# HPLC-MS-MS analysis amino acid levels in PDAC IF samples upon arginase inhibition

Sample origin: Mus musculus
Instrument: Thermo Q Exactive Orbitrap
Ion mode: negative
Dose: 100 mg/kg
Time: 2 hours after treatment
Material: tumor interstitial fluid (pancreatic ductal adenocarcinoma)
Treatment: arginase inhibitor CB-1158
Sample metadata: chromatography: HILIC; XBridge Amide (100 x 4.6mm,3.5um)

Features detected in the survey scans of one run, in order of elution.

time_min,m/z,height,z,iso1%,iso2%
3.89,299.026,2.2e5,-,-,-
3.89,325.239,2.2e5,-,-,-
3.89,325.274,1.7e5,-,-,-
3.89,287.224,1.5e5,-,-,-
3.89,461.181,1.2e5,-,-,-
3.89,66.018,8.9e4,-,-,-
3.89,166.041,8.5e4,-,-,-
3.92,247.170,5.0e5,1,15,-
3.92,136.040,3.7e5,-,-,-
3.92,333.192,2.1e5,-,-,-
3.92,164.072,1.8e5,-,-,-
3.92,417.205,1.1e5,-,-,-
3.94,317.213,5.3e5,1,21,27
3.94,430.014,4.5e5,-,-,-
3.94,213.186,3.6e5,-,-,-
3.94,431.051,2.3e5,-,-,-
3.94,155.071,1.1e5,-,-,-
3.94,311.151,8.6e4,-,-,-
3.96,307.228,1.7e5,-,-,-
3.96,344.154,1.3e5,-,-,-
3.96,211.170,1.1e5,-,-,-
3.96,447.348,7.7e4,-,-,-
3.96,393.242,6.0e4,-,-,-
3.96,99.045,6.0e4,-,-,-
3.96,116.025,5.4e4,-,-,-
3.99,221.155,4.7e5,1,16,-
3.99,405.229,2.7e5,1,22,-
3.99,219.106,1.1e5,-,-,-
3.99,449.364,8.3e4,-,-,-
3.99,253.181,5.7e4,-,-,-
3.99,173.118,5.7e4,-,-,-
4.01,473.364,8.2e4,-,-,-
4.01,185.118,5.2e4,-,-,-
4.01,129.092,3.1e4,-,-,-
4.04,188.002,6.0e5,-,-,-
4.04,177.165,1.6e5,-,-,-
4.04,274.203,8.2e4,-,-,-
4.04,136.017,6.6e4,-,-,-
4.04,209.155,5.5e4,-,-,-
4.04,121.039,3.4e4,-,-,-
4.04,106.041,3.4e4,-,-,-
4.04,115.059,2.9e4,-,-,-
4.06,339.145,7.3e5,1,20,-
4.06,249.032,3.4e5,-,-,-
4.06,245.140,3.0e5,1,13,-
4.06,185.155,1.8e5,-,-,-
4.06,249.149,9.5e4,-,-,-
4.06,128.053,8.2e4,-,-,-
4.06,113.061,5.6e4,-,-,-
4.06,142.041,4.8e4,-,-,-
4.06,215.015,4.1e4,-,-,-
4.06,332.209,3.9e4,-,-,-
4.06,191.056,3.3e4,-,-,-
4.09,376.997,5.9e5,1,12,34
4.09,281.213,2.7e5,-,-,-
4.09,359.223,2.0e5,1,26,-
4.09,281.116,1.9e5,-,-,-
4.09,303.173,1.6e5,-,-,-
4.09,255.197,1.5e5,-,-,-
4.09,167.878,1.1e5,-,-,-
4.09,169.878,1.1e5,-,-,-
4.09,477.177,7.8e4,-,-,-
4.09,125.900,7.7e4,-,-,-
4.09,146.025,7.5e4,-,-,-
4.09,315.101,7.0e4,-,-,-
4.09,445.333,6.4e4,-,-,-
4.09,60.020,5.0e4,-,-,-
4.09,404.016,4.6e4,-,-,-
4.09,307.192,3.5e4,-,-,-
4.12,447.135,5.7e5,1,22,-
4.12,291.145,3.0e5,1,16,-
4.12,417.156,2.0e5,-,-,-
4.12,455.013,1.5e5,-,-,-
4.12,383.177,1.3e5,-,-,-
4.12,329.114,5.0e4,-,-,-
4.12,261.186,4.9e4,-,-,-
4.12,271.109,4.7e4,-,-,-
4.12,361.187,4.2e4,-,-,-
4.12,283.155,4.0e4,-,-,-
4.12,299.127,3.5e4,-,-,-
4.12,207.139,3.5e4,-,-,-
4.14,123.045,5.9e5,1,8,-
4.14,116.907,4.8e5,-,-,-
4.14,181.051,4.7e5,1,10,-
4.14,160.897,4.4e5,-,-,-
4.14,118.904,4.0e5,-,-,-
4.14,162.894,3.5e5,-,-,-
4.14,361.239,2.3e5,1,27,-
4.14,68.996,1.9e5,-,-,-
4.14,315.173,1.8e5,-,-,-
4.14,120.901,1.4e5,-,-,-
4.14,257.176,1.3e5,-,-,-
4.14,347.199,1.2e5,-,-,-
4.14,377.175,1.1e5,-,-,-
4.14,323.185,9.1e4,-,-,-
4.14,253.051,7.7e4,-,-,-
4.14,361.201,7.5e4,-,-,-
4.14,141.013,7.0e4,-,-,-
4.14,313.181,6.7e4,-,-,-
4.14,231.124,5.9e4,-,-,-
